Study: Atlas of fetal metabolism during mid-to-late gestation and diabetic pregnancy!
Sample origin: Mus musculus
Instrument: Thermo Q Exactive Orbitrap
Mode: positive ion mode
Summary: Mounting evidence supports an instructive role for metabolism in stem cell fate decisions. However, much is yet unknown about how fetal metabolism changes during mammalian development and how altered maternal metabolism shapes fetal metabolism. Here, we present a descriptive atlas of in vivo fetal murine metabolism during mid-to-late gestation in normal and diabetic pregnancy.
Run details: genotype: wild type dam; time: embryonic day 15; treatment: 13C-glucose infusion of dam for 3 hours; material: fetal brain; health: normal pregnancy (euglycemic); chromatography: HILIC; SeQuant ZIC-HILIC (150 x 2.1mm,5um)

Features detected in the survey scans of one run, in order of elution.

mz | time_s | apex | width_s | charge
356.888 | 1204 | 1.1e4 | 31 | -
204.915 | 1204 | 1.0e4 | 32 | -
290.917 | 1204 | 9.1e3 | 39 | -
278.911 | 1204 | 8.2e3 | 24 | -
198.123 | 1204 | 8.0e3 | 208 | -
214.935 | 1204 | 5.9e3 | 21 | -
312.024 | 1204 | 5.7e3 | 14 | -
196.937 | 1204 | 5.5e3 | 21 | -
266.906 | 1204 | 5.5e3 | 18 | -
500.867 | 1204 | 5.4e3 | 14 | -
454.811 | 1204 | 5.3e3 | 14 | -
216.159 | 1204 | 4.6e3 | 56 | -
242.909 | 1208 | 1.9e4 | 39 | -
212.074 | 1208 | 1.5e4 | 21 | -
312.898 | 1208 | 1.2e4 | 42 | -
250.890 | 1208 | 1.2e4 | 35 | -
180.903 | 1208 | 1.2e4 | 42 | -
308.881 | 1208 | 8.2e3 | 46 | -
228.006 | 1208 | 8.1e3 | 46 | -
152.923 | 1208 | 5.8e3 | 18 | -
356.014 | 1208 | 5.5e3 | 21 | -
228.909 | 1208 | 4.7e3 | 14 | -
218.895 | 1211 | 2.4e4 | 49 | -
212.115 | 1211 | 1.3e4 | 42 | -
284.866 | 1211 | 1.1e4 | 35 | -
378.871 | 1211 | 9.7e3 | 87 | -
171.992 | 1211 | 8.3e3 | 46 | -
438.837 | 1211 | 8.2e3 | 49 | -
390.875 | 1211 | 7.4e3 | 49 | -
189.122 | 1211 | 5.7e3 | 21 | -
136.104 | 1211 | 5.5e3 | 42 | -
312.890 | 1215 | 6.4e3 | 24 | -
212.130 | 1218 | 4.9e4 | 14 | -
300.193 | 1218 | 7.9e3 | 46 | -
118.072 | 1218 | 6.4e3 | 174 | -
434.865 | 1218 | 5.6e3 | 21 | -
292.907 | 1222 | 6.8e3 | 126 | -
122.096 | 1222 | 5.3e3 | 42 | -
358.886 | 1222 | 4.8e3 | 28 | -
308.089 | 1225 | 8.1e3 | 191 | -
144.042 | 1225 | 6.3e3 | 174 | -
198.007 | 1229 | 4.1e3 | 35 | -
220.924 | 1229 | 3.9e3 | 14 | -
212.175 | 1232 | 2.5e4 | 11 | -
268.892 | 1232 | 1.3e4 | 156 | -
306.927 | 1232 | 7.5e3 | 146 | -
175.118 | 1232 | 7.4e3 | 163 | -
106.971 | 1232 | 5.8e3 | 91 | -
284.919 | 1232 | 4.4e3 | 46 | -
212.061 | 1236 | 6.2e4 | 63 | -
212.013 | 1236 | 2.7e4 | 32 | -
212.074 | 1236 | 2.2e4 | 25 | -
212.117 | 1236 | 2.2e4 | 18 | -
206.943 | 1236 | 1.1e4 | 157 | -
102.013 | 1236 | 7.3e3 | 211 | -
354.034 | 1236 | 5.3e3 | 84 | -
138.054 | 1236 | 4.0e3 | 52 | -
171.088 | 1236 | 4.0e3 | 35 | -
226.935 | 1239 | 2.1e4 | 160 | -
228.950 | 1239 | 1.1e4 | 164 | -
484.893 | 1239 | 5.5e3 | 66 | -
124.043 | 1239 | 4.7e3 | 32 | -
139.075 | 1239 | 4.4e3 | 83 | -
100.039 | 1239 | 4.0e3 | 18 | -
298.920 | 1243 | 6.5e3 | 136 | -
118.050 | 1243 | 5.6e3 | 160 | -
140.971 | 1246 | 3.3e4 | 157 | -
142.005 | 1246 | 2.6e4 | 163 | -
340.914 | 1246 | 1.8e4 | 166 | -
164.929 | 1246 | 1.6e4 | 173 | -
212.137 | 1246 | 1.3e4 | 84 | -
262.937 | 1246 | 7.9e3 | 153 | -
239.148 | 1246 | 7.1e3 | 198 | -
342.168 | 1246 | 5.4e3 | 177 | -
275.977 | 1246 | 4.9e3 | 17 | -
172.169 | 1246 | 4.7e3 | 118 | -
536.162 | 1246 | 4.5e3 | 17 | -
212.009 | 1253 | 1.1e4 | 39 | -
188.941 | 1253 | 8.0e3 | 156 | -
264.932 | 1253 | 7.5e3 | 143 | -
211.169 | 1253 | 4.7e3 | 116 | -
296.916 | 1257 | 5.3e3 | 49 | -
110.060 | 1257 | 5.0e3 | 111 | -
212.090 | 1260 | 1.0e5 | 31 | -
212.129 | 1260 | 5.7e4 | 41 | -
163.032 | 1260 | 1.9e4 | 166 | -
180.963 | 1260 | 8.7e3 | 150 | -
155.990 | 1260 | 7.1e3 | 156 | -
191.027 | 1260 | 5.2e3 | 31 | -
207.072 | 1260 | 4.8e3 | 42 | -
154.086 | 1260 | 4.4e3 | 49 | -
219.982 | 1263 | 3.9e4 | 166 | -
142.948 | 1263 | 2.4e4 | 176 | -
218.948 | 1263 | 2.4e4 | 156 | -
274.943 | 1263 | 1.8e4 | 176 | -
233.967 | 1263 | 1.7e4 | 169 | -
156.002 | 1263 | 1.3e4 | 153 | -
362.896 | 1263 | 1.1e4 | 156 | -
143.048 | 1263 | 9.2e3 | 184 | -
406.886 | 1263 | 7.8e3 | 146 | -
164.091 | 1263 | 7.6e3 | 215 | -
258.927 | 1263 | 6.7e3 | 139 | -
205.117 | 1263 | 5.5e3 | 149 | -
242.998 | 1263 | 5.2e3 | 49 | -
232.117 | 1263 | 5.1e3 | 73 | -
206.138 | 1263 | 5.1e3 | 132 | -
276.053 | 1263 | 4.0e3 | 28 | -
196.966 | 1267 | 1.5e4 | 160 | -
198.961 | 1267 | 1.2e4 | 153 | -
222.945 | 1267 | 9.3e3 | 153 | -
382.198 | 1267 | 7.0e3 | 136 | -
88.058 | 1267 | 6.1e3 | 222 | -
384.903 | 1267 | 6.1e3 | 143 | -
200.950 | 1267 | 6.1e3 | 136 | -
340.040 | 1267 | 5.4e3 | 126 | -
200.172 | 1267 | 5.3e3 | 90 | -
208.190 | 1267 | 5.0e3 | 31 | -
267.975 | 1267 | 4.5e3 | 31 | -
222.920 | 1267 | 4.3e3 | 21 | -
268.103 | 1267 | 4.1e3 | 18 | -
212.074 | 1271 | 1.9e4 | 24 | -
212.117 | 1271 | 1.7e4 | 28 | -
212.068 | 1271 | 1.2e4 | 45 | -
359.920 | 1271 | 1.1e4 | 149 | -
184.961 | 1271 | 1.0e4 | 157 | -
321.911 | 1271 | 6.8e3 | 170 | -
121.973 | 1271 | 6.5e3 | 149 | -
437.896 | 1271 | 5.9e3 | 142 | -
224.940 | 1271 | 5.3e3 | 136 | -
236.112 | 1271 | 5.0e3 | 119 | -
216.159 | 1271 | 4.6e3 | 100 | -
201.029 | 1271 | 4.2e3 | 42 | -
120.023 | 1274 | 1.7e4 | 201 | -
300.922 | 1274 | 1.3e4 | 146 | -
278.927 | 1274 | 6.7e3 | 143 | -
227.199 | 1274 | 5.4e3 | 32 | -
260.942 | 1274 | 4.3e3 | 66 | -
438.838 | 1274 | 4.3e3 | 21 | -
212.059 | 1278 | 5.9e4 | 66 | -
180.044 | 1278 | 2.9e4 | 211 | -
145.018 | 1278 | 2.0e4 | 225 | -
173.128 | 1278 | 1.3e4 | 234 | -
212.121 | 1278 | 1.1e4 | 98 | -
203.993 | 1278 | 1.1e4 | 149 | -
245.019 | 1278 | 1.0e4 | 157 | -
325.959 | 1278 | 8.9e3 | 149 | -
221.016 | 1278 | 8.1e3 | 164 | -
250.932 | 1278 | 6.7e3 | 143 | -
161.049 | 1278 | 6.2e3 | 101 | -
129.065 | 1278 | 5.4e3 | 83 | -
384.219 | 1278 | 5.0e3 | 63 | -
358.886 | 1278 | 4.9e3 | 101 | -
263.960 | 1278 | 4.7e3 | 31 | -
215.973 | 1281 | 1.7e4 | 153 | -
277.956 | 1281 | 9.3e3 | 159 | -
219.970 | 1281 | 7.7e3 | 149 | -
360.901 | 1281 | 6.4e3 | 136 | -
216.195 | 1281 | 5.4e3 | 101 | -
212.061 | 1284 | 5.9e4 | 38 | -
212.174 | 1284 | 2.9e4 | 21 | -
218.983 | 1284 | 7.9e3 | 149 | -
199.995 | 1288 | 2.7e4 | 156 | -
180.002 | 1288 | 1.0e4 | 150 | -
277.972 | 1288 | 5.9e3 | 132 | -
179.010 | 1288 | 5.1e3 | 35 | -
171.120 | 1288 | 5.0e3 | 56 | -
279.092 | 1288 | 4.8e3 | 35 | -
352.970 | 1288 | 4.5e3 | 38 | -
198.000 | 1291 | 3.4e4 | 193 | -
282.924 | 1291 | 7.1e3 | 136 | -
257.966 | 1291 | 6.5e3 | 139 | -
116.107 | 1291 | 5.3e3 | 87 | -
139.075 | 1291 | 5.2e3 | 80 | -
198.016 | 1291 | 4.5e3 | 63 | -
171.088 | 1291 | 4.5e3 | 52 | -
297.959 | 1295 | 3.0e4 | 179 | -
296.925 | 1295 | 2.6e4 | 169 | -
259.962 | 1295 | 7.5e3 | 146 | -
423.181 | 1295 | 6.5e3 | 136 | -
122.970 | 1295 | 6.1e3 | 139 | -
101.071 | 1295 | 4.7e3 | 56 | -
164.066 | 1298 | 1.5e5 | 214 | 1
251.977 | 1298 | 1.9e4 | 179 | -
178.968 | 1298 | 1.6e4 | 150 | -
168.043 | 1298 | 1.3e4 | 215 | -
151.086 | 1298 | 5.6e3 | 63 | -
188.024 | 1298 | 5.3e3 | 108 | -
288.194 | 1298 | 5.1e3 | 77 | -
217.006 | 1298 | 4.9e3 | 115 | -
138.070 | 1298 | 4.8e3 | 55 | -
275.977 | 1298 | 4.6e3 | 38 | -
122.096 | 1298 | 4.3e3 | 28 | -
240.047 | 1298 | 4.2e3 | 56 | -
162.045 | 1302 | 1.3e4 | 215 | -
162.070 | 1302 | 8.3e3 | 198 | -
82.014 | 1302 | 6.5e3 | 177 | -
108.081 | 1302 | 5.8e3 | 108 | -
81.017 | 1302 | 5.6e3 | 211 | -
280.982 | 1302 | 5.0e3 | 118 | -
239.931 | 1302 | 4.4e3 | 42 | -
253.965 | 1302 | 4.3e3 | 73 | -
174.013 | 1305 | 9.4e3 | 143 | -
134.081 | 1305 | 6.3e3 | 208 | -
335.905 | 1305 | 4.5e3 | 73 | -
212.077 | 1309 | 1.7e4 | 131 | -
223.953 | 1309 | 8.0e3 | 146 | -
148.096 | 1309 | 7.1e3 | 211 | -
198.148 | 1309 | 4.2e3 | 52 | -
165.070 | 1312 | 8.4e3 | 194 | -
155.070 | 1312 | 4.4e3 | 21 | -
119.039 | 1316 | 1.4e5 | 214 | -
216.047 | 1316 | 9.3e3 | 153 | -
217.949 | 1316 | 8.2e3 | 146 | -
118.005 | 1316 | 6.1e3 | 146 | -
370.980 | 1316 | 4.9e3 | 52 | -
338.893 | 1316 | 4.7e3 | 45 | -
213.131 | 1316 | 4.4e3 | 62 | -
195.982 | 1319 | 3.5e4 | 160 | -
212.177 | 1319 | 3.1e4 | 45 | -
403.936 | 1319 | 8.7e3 | 146 | -
201.972 | 1319 | 6.4e3 | 142 | -
159.007 | 1319 | 6.3e3 | 170 | -
113.060 | 1319 | 5.9e3 | 194 | -
84.045 | 1319 | 5.3e3 | 142 | -
136.104 | 1319 | 4.4e3 | 55 | -
212.090 | 1323 | 1.3e5 | 35 | -
273.959 | 1323 | 5.3e4 | 169 | -
124.097 | 1323 | 3.7e4 | 853 | -
274.992 | 1323 | 2.5e4 | 179 | -
206.102 | 1323 | 5.6e3 | 171 | -
119.085 | 1323 | 4.8e3 | 31 | -
192.159 | 1323 | 3.9e3 | 38 | -
173.016 | 1326 | 2.6e4 | 160 | -
163.029 | 1326 | 2.1e4 | 218 | -
95.040 | 1326 | 1.3e4 | 167 | -
124.041 | 1326 | 1.2e4 | 181 | -
142.051 | 1326 | 7.0e3 | 174 | -
116.002 | 1326 | 6.0e3 | 157 | -
299.955 | 1326 | 5.0e3 | 94 | -
341.936 | 1326 | 4.9e3 | 84 | -
223.979 | 1326 | 4.5e3 | 42 | -
536.162 | 1326 | 4.2e3 | 31 | -
197.016 | 1330 | 7.6e4 | 177 | -
250.993 | 1330 | 3.0e4 | 169 | -
212.011 | 1330 | 2.9e4 | 41 | -
201.029 | 1330 | 4.9e3 | 31 | -
191.127 | 1330 | 4.4e3 | 28 | -
255.231 | 1330 | 4.4e3 | 70 | -
207.072 | 1330 | 4.3e3 | 66 | -
184.056 | 1330 | 3.9e3 | 38 | -
139.017 | 1333 | 1.3e5 | 194 | -
140.997 | 1333 | 1.6e4 | 208 | -
260.996 | 1333 | 1.0e4 | 153 | -
271.089 | 1333 | 6.3e3 | 139 | -
375.923 | 1333 | 5.5e3 | 84 | -
186.035 | 1333 | 4.3e3 | 31 | -
182.023 | 1337 | 5.9e4 | 215 | -
195.976 | 1337 | 1.8e4 | 145 | -
269.003 | 1337 | 1.4e4 | 159 | -
223.985 | 1337 | 9.3e3 | 149 | -
212.111 | 1337 | 9.1e3 | 14 | -
274.958 | 1337 | 7.2e3 | 149 | -
143.070 | 1337 | 6.0e3 | 208 | -
164.024 | 1337 | 5.8e3 | 101 | -
263.959 | 1337 | 5.2e3 | 48 | -
304.986 | 1337 | 4.5e3 | 38 | -
242.998 | 1337 | 4.3e3 | 35 | -
156.945 | 1337 | 4.0e3 | 21 | -
121.019 | 1340 | 2.6e4 | 204 | -
247.982 | 1340 | 1.8e4 | 153 | -
199.979 | 1340 | 1.1e4 | 149 | -
294.055 | 1340 | 6.1e3 | 143 | -
159.101 | 1340 | 6.0e3 | 191 | -
125.019 | 1340 | 5.9e3 | 187 | -
254.062 | 1340 | 5.7e3 | 146 | -
183.097 | 1340 | 5.7e3 | 66 | -
124.043 | 1340 | 5.0e3 | 24 | -
147.168 | 1340 | 4.1e3 | 69 | -
174.000 | 1344 | 2.7e4 | 163 | -
282.972 | 1344 | 1.6e4 | 139 | -
203.006 | 1344 | 1.2e4 | 156 | -
162.075 | 1344 | 8.7e3 | 215 | -
419.913 | 1344 | 5.4e3 | 97 | -
354.034 | 1344 | 5.1e3 | 41 | -
260.942 | 1344 | 4.5e3 | 28 | -
179.010 | 1344 | 4.4e3 | 38 | -
212.176 | 1347 | 3.5e4 | 47 | -
139.029 | 1347 | 1.2e4 | 204 | -
337.939 | 1347 | 9.8e3 | 146 | -
100.024 | 1347 | 8.1e3 | 149 | -
198.096 | 1347 | 7.4e3 | 121 | -
281.969 | 1347 | 7.3e3 | 142 | -
437.923 | 1347 | 5.4e3 | 76 | -
135.066 | 1350 | 4.4e4 | 214 | -
97.991 | 1350 | 3.9e4 | 187 | -
157.028 | 1350 | 1.2e4 | 181 | -
240.997 | 1350 | 8.1e3 | 93 | -
225.019 | 1350 | 6.6e3 | 139 | -
223.049 | 1350 | 6.3e3 | 153 | -
188.091 | 1350 | 5.6e3 | 198 | -
176.127 | 1350 | 5.4e3 | 100 | -
191.027 | 1350 | 4.6e3 | 21 | -
155.981 | 1350 | 4.5e3 | 55 | -
129.065 | 1350 | 4.4e3 | 24 | -
166.045 | 1354 | 9.7e4 | 222 | 1
197.008 | 1354 | 1.6e4 | 146 | -
189.122 | 1354 | 4.9e3 | 52 | -
141.050 | 1357 | 5.7e4 | 198 | -
203.955 | 1357 | 2.6e4 | 169 | -
166.064 | 1357 | 2.4e4 | 211 | -
291.067 | 1357 | 2.0e4 | 159 | -
96.957 | 1357 | 1.6e4 | 156 | -
239.963 | 1357 | 1.3e4 | 149 | -
140.021 | 1357 | 6.2e3 | 167 | -
221.022 | 1357 | 5.1e3 | 128 | -
244.933 | 1357 | 4.6e3 | 24 | -
186.943 | 1361 | 5.8e4 | 159 | 1
122.006 | 1361 | 5.2e4 | 166 | -
120.972 | 1361 | 5.1e4 | 163 | -
137.983 | 1361 | 4.2e4 | 163 | -
202.921 | 1361 | 4.1e4 | 159 | -
162.928 | 1361 | 3.7e4 | 159 | -
275.090 | 1361 | 3.1e4 | 152 | -
274.056 | 1361 | 2.8e4 | 159 | -
136.949 | 1361 | 2.1e4 | 156 | -
125.038 | 1361 | 1.5e4 | 198 | -
220.918 | 1361 | 9.9e3 | 146 | -
261.945 | 1361 | 9.5e3 | 149 | -
200.931 | 1361 | 9.3e3 | 125 | -
340.027 | 1361 | 8.7e3 | 149 | -
260.911 | 1361 | 8.4e3 | 149 | -
314.048 | 1361 | 7.8e3 | 149 | -
219.988 | 1361 | 6.7e3 | 146 | -
161.998 | 1361 | 5.5e3 | 139 | -
213.064 | 1361 | 4.6e3 | 45 | -
128.953 | 1364 | 9.1e4 | 180 | -
168.945 | 1364 | 4.8e4 | 173 | -
290.033 | 1364 | 2.1e4 | 149 | -
234.917 | 1364 | 1.0e4 | 51 | -
212.083 | 1367 | 8.1e4 | 217 | -
212.105 | 1367 | 6.6e4 | 194 | -
212.103 | 1367 | 6.5e4 | 27 | -
215.093 | 1367 | 3.8e4 | 235 | -
212.111 | 1367 | 1.7e4 | 40 | -
166.974 | 1367 | 1.6e4 | 57 | -
126.052 | 1367 | 1.4e4 | 20 | -
223.063 | 1367 | 1.2e4 | 16 | -
202.068 | 1367 | 1.1e4 | 141 | -
290.268 | 1370 | 1.6e5 | 20 | 1
432.236 | 1370 | 1.2e5 | 20 | 1
415.209 | 1370 | 7.6e4 | 20 | 1
304.247 | 1370 | 6.3e4 | 23 | -
332.278 | 1370 | 5.1e4 | 16 | -
256.058 | 1370 | 4.8e4 | 183 | -
315.251 | 1370 | 4.7e4 | 16 | -
351.936 | 1370 | 3.3e4 | 166 | -
370.232 | 1370 | 2.8e4 | 26 | -
261.158 | 1370 | 2.3e4 | 23 | -
350.325 | 1370 | 2.3e4 | 20 | -
306.299 | 1370 | 2.1e4 | 16 | -
438.377 | 1370 | 2.1e4 | 20 | -
394.351 | 1370 | 2.1e4 | 20 | -
331.000 | 1370 | 2.1e4 | 26 | -
348.309 | 1370 | 1.9e4 | 16 | -
193.158 | 1370 | 1.9e4 | 23 | -
249.184 | 1370 | 1.8e4 | 30 | -
418.891 | 1370 | 1.8e4 | 176 | -
316.283 | 1370 | 1.7e4 | 30 | -
378.899 | 1370 | 1.7e4 | 26 | -
482.403 | 1370 | 1.6e4 | 20 | -
287.220 | 1370 | 1.6e4 | 26 | -
328.200 | 1370 | 1.6e4 | 20 | -
335.156 | 1370 | 1.5e4 | 30 | -
299.257 | 1370 | 1.5e4 | 26 | -
408.367 | 1370 | 1.4e4 | 20 | -
246.195 | 1370 | 1.4e4 | 13 | -
316.186 | 1370 | 1.3e4 | 16 | -
225.184 | 1370 | 1.2e4 | 30 | -
340.040 | 1370 | 1.1e4 | 23 | -
399.249 | 1370 | 1.1e4 | 16 | -
380.335 | 1370 | 1.1e4 | 13 | -
268.189 | 1370 | 1.1e4 | 13 | -
146.117 | 1370 | 1.0e4 | 37 | -
179.106 | 1370 | 9.9e3 | 23 | -
267.171 | 1370 | 9.9e3 | 13 | -
111.117 | 1370 | 9.8e3 | 141 | -
229.179 | 1370 | 9.8e3 | 13 | -
129.127 | 1370 | 9.4e3 | 424 | -
344.033 | 1370 | 9.3e3 | 16 | -
318.937 | 1370 | 8.3e3 | 37 | -
447.912 | 1374 | 1.2e5 | 16 | -
278.210 | 1374 | 1.1e5 | 20 | 1
430.886 | 1374 | 1.0e5 | 16 | -
449.910 | 1374 | 9.5e4 | 16 | -
432.883 | 1374 | 9.3e4 | 16 | -
205.085 | 1374 | 7.7e4 | 23 | -
445.916 | 1374 | 6.9e4 | 16 | -
330.168 | 1374 | 6.7e4 | 23 | 1
327.006 | 1374 | 6.3e4 | 26 | -
329.003 | 1374 | 6.2e4 | 26 | -
